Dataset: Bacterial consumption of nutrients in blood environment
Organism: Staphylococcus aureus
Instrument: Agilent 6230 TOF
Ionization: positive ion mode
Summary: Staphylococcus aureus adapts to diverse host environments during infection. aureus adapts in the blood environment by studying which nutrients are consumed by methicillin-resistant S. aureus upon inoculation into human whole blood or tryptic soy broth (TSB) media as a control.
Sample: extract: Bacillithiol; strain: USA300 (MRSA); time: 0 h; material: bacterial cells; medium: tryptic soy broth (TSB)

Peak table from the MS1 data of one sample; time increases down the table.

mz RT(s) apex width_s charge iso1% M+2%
408.314 451 9.3e3 82 - - -
165.113 451 8.8e3 79 - - -
1144.776 451 7.3e3 75 - - -
1178.771 452 2.3e4 81 - - -
1016.798 452 7.9e3 88 - - -
116.103 453 1.0e4 13 - - -
1084.786 454 7.4e3 88 - - -
83.060 455 3.5e4 80 - - -
948.812 455 8.6e3 90 - - -
413.321 456 1.1e4 12 - - -
744.853 458 9.3e3 91 - - -
880.826 461 8.1e3 89 - - -
90.091 463 1.9e4 45 - - -
250.182 463 8.1e3 85 - - -
458.381 466 9.8e3 104 - - -
360.982 466 9.0e3 86 - - -
147.078 467 2.1e4 29 - - -
191.050 467 1.7e4 87 - - -
322.191 472 7.7e3 8 - - -
356.288 472 7.4e3 85 - - -
538.393 475 1.9e4 78 - - -
215.129 475 1.4e4 80 - - -
167.095 475 1.1e4 26 - - -
269.113 475 9.1e3 11 - - -
229.144 475 8.1e3 83 - - -
369.276 475 7.5e3 7 - - -
553.374 475 7.4e3 80 - - -
145.109 477 1.4e4 19 - - -
143.154 477 7.1e3 54 - - -
295.156 478 1.1e4 83 - - -
293.171 478 8.1e3 18 - - -
488.365 478 8.1e3 172 - - -
501.377 480 8.7e3 190 - - -
523.409 480 8.7e3 14 - - -
676.866 480 7.4e3 93 - - -
654.476 481 2.2e4 11 1 43 16
525.390 481 7.4e3 16 - - -
322.192 484 7.3e3 10 - - -
263.188 487 7.9e3 18 - - -
260.163 492 1.4e4 26 - - -
955.916 492 9.4e3 18 - - -
480.009 493 2.9e4 19 1 13 -
751.956 493 1.6e4 19 - - -
819.942 493 1.4e4 18 1 21 -
529.101 494 1.7e4 17 1 18 -
58.065 494 1.4e4 24 - - -
887.929 494 1.3e4 18 - - -
665.074 494 8.3e3 15 - - -
461.114 495 2.5e4 16 1 17 -
547.996 495 2.4e4 19 - - -
615.983 495 1.9e4 20 1 16 -
578.192 495 1.4e4 14 - - -
1023.902 495 7.8e3 20 - - -
219.209 495 7.7e3 16 - - -
412.023 496 3.4e4 19 1 13 -
393.127 496 2.7e4 15 - - -
510.206 496 2.7e4 13 1 24 -
683.969 496 1.6e4 20 1 21 -
559.297 496 1.6e4 10 1 32 -
597.087 496 1.2e4 15 - - -
627.285 496 8.3e3 11 1 36 -
352.250 496 8.1e3 11 - - -
500.232 497 7.9e3 16 1 34 -
295.216 498 1.6e4 26 - - -
96.078 498 1.6e4 30 - - -
269.106 504 9.7e3 25 - - -
472.363 508 7.1e3 32 - - -
676.599 510 1.1e4 33 1 49 -
120.100 511 8.8e3 13 - - -
458.378 513 8.8e3 24 - - -
896.798 513 7.4e3 38 - - -
538.375 513 7.2e3 6 - - -
178.139 515 3.0e4 28 - - -
523.410 515 7.9e3 28 - - -
654.476 516 1.8e4 24 1 45 -
133.007 517 1.3e4 163 - - -
692.837 517 9.5e3 37 - - -
399.249 517 9.0e3 37 - - -
650.853 517 7.2e3 35 - - -
471.109 518 3.5e4 26 - - -
353.127 518 1.2e4 26 - - -
90.091 519 2.1e4 28 - - -
385.296 519 1.6e4 40 - - -
409.192 519 1.3e4 25 1 28 -
341.267 519 8.2e3 23 - - -
369.270 519 7.9e3 13 - - -
828.811 519 7.7e3 41 - - -
854.815 520 9.4e3 34 - - -
293.174 520 7.4e3 12 - - -
371.266 520 7.1e3 16 - - -
166.094 520 7.1e3 60 - - -
537.398 521 2.6e4 18 - - -
559.520 521 1.5e4 18 1 39 -
514.879 521 1.0e4 34 - - -
760.824 521 9.8e3 37 - - -
150.023 521 7.8e3 131 - - -
162.082 522 3.6e4 13 - - -
482.278 522 1.1e4 20 - - -
295.156 522 9.2e3 23 - - -
360.982 522 7.7e3 24 - - -
369.276 522 7.4e3 8 - - -
553.373 523 2.3e4 16 1 44 24
215.129 523 1.1e4 21 - - -
538.383 523 1.1e4 14 - - -
269.109 523 1.0e4 30 - - -
472.113 523 9.9e3 27 - - -
575.487 523 9.7e3 16 1 42 -
447.146 523 9.7e3 16 - - -
295.210 523 8.8e3 10 - - -
406.334 523 8.5e3 20 - - -
408.314 523 7.0e3 21 - - -
121.016 524 2.8e4 19 - - -
355.285 524 2.5e4 27 1 24 -
473.107 524 2.4e4 28 - - -
189.055 524 1.5e4 15 - - -
155.062 525 2.2e4 18 - - -
229.142 525 1.3e4 23 - - -
413.320 525 9.9e3 35 - - -
718.839 525 8.5e3 34 - - -
786.827 525 7.5e3 34 - - -
405.116 525 7.3e3 11 - - -
525.389 525 7.2e3 32 - - -
207.063 526 3.4e4 161 - - -
265.181 526 1.3e4 20 - - -
358.984 526 1.1e4 26 - - -
87.055 527 9.2e3 16 - - -
541.250 527 8.1e3 77 - - -
582.866 527 8.1e3 34 - - -
174.035 529 1.1e4 158 - - -
615.983 537 1.6e4 18 - - -
578.193 537 1.4e4 13 - - -
683.970 537 1.2e4 18 - - -
819.944 537 8.9e3 18 - - -
887.929 537 7.3e3 18 - - -
182.102 538 3.4e4 28 - - -
751.956 538 1.1e4 18 - - -
461.114 539 2.3e4 14 1 16 -
547.996 539 2.2e4 18 - - -
529.102 539 1.6e4 15 - - -
733.061 539 7.4e3 12 - - -
695.270 539 7.4e3 9 - - -
510.206 540 3.3e4 13 1 25 -
412.023 540 3.2e4 17 1 12 -
393.127 540 2.8e4 15 1 17 -
480.009 540 2.7e4 17 - - -
352.249 540 2.4e4 10 - - -
627.284 540 1.9e4 11 1 29 -
224.033 540 1.6e4 17 - - -
597.088 540 1.4e4 13 - - -
390.207 540 1.3e4 12 - - -
500.232 540 1.1e4 13 1 36 -
665.074 540 9.4e3 13 - - -
507.273 540 8.4e3 4 - - -
292.021 540 8.1e3 15 - - -
58.065 541 3.3e4 16 - - -
96.078 541 1.8e4 23 - - -
341.115 541 1.3e4 17 - - -
458.196 541 1.1e4 10 - - -
360.008 541 8.3e3 17 - - -
218.154 544 1.7e4 24 - - -
1044.738 544 1.3e4 11 1 62 -
943.634 545 1.7e4 13 1 54 23
260.162 545 1.5e4 15 - - -
221.189 546 1.3e4 18 - - -
346.214 549 3.1e4 17 1 23 -
260.168 551 1.1e4 13 - - -
176.143 553 2.3e4 21 - - -
290.164 553 1.8e4 14 - - -
676.600 553 1.1e4 10 1 44 -
112.052 553 8.1e3 18 - - -
523.410 553 8.0e3 17 - - -
466.333 554 7.2e3 59 - - -
147.072 555 1.2e4 51 - - -
654.474 555 1.2e4 16 - - -
322.192 555 8.3e3 62 - - -
159.041 555 7.1e3 21 - - -
488.877 556 1.2e4 34 - - -
541.248 556 7.8e3 25 - - -
61.046 558 7.8e3 13 - - -
408.316 558 7.2e3 11 - - -
251.119 559 1.0e4 11 - - -
624.852 559 9.2e3 36 - - -
760.825 559 8.6e3 31 - - -
417.045 560 3.1e4 108 - - -
556.865 560 1.1e4 32 - - -
341.265 561 9.1e3 22 - - -
164.090 562 2.6e4 83 - - -
265.178 562 1.7e4 41 - - -
611.309 562 1.1e4 15 2 61 -
420.889 562 1.0e4 35 - - -
352.902 562 9.8e3 39 - - -
645.298 562 8.0e3 15 - - -
185.164 562 7.9e3 30 - - -
127.074 562 7.0e3 85 - - -
517.309 563 2.2e4 10 - - -
543.318 563 2.1e4 15 2 58 -
491.305 563 1.7e4 14 1 44 -
577.314 563 1.5e4 15 2 50 -
145.109 564 2.0e4 20 - - -
484.820 564 1.3e4 13 - - -
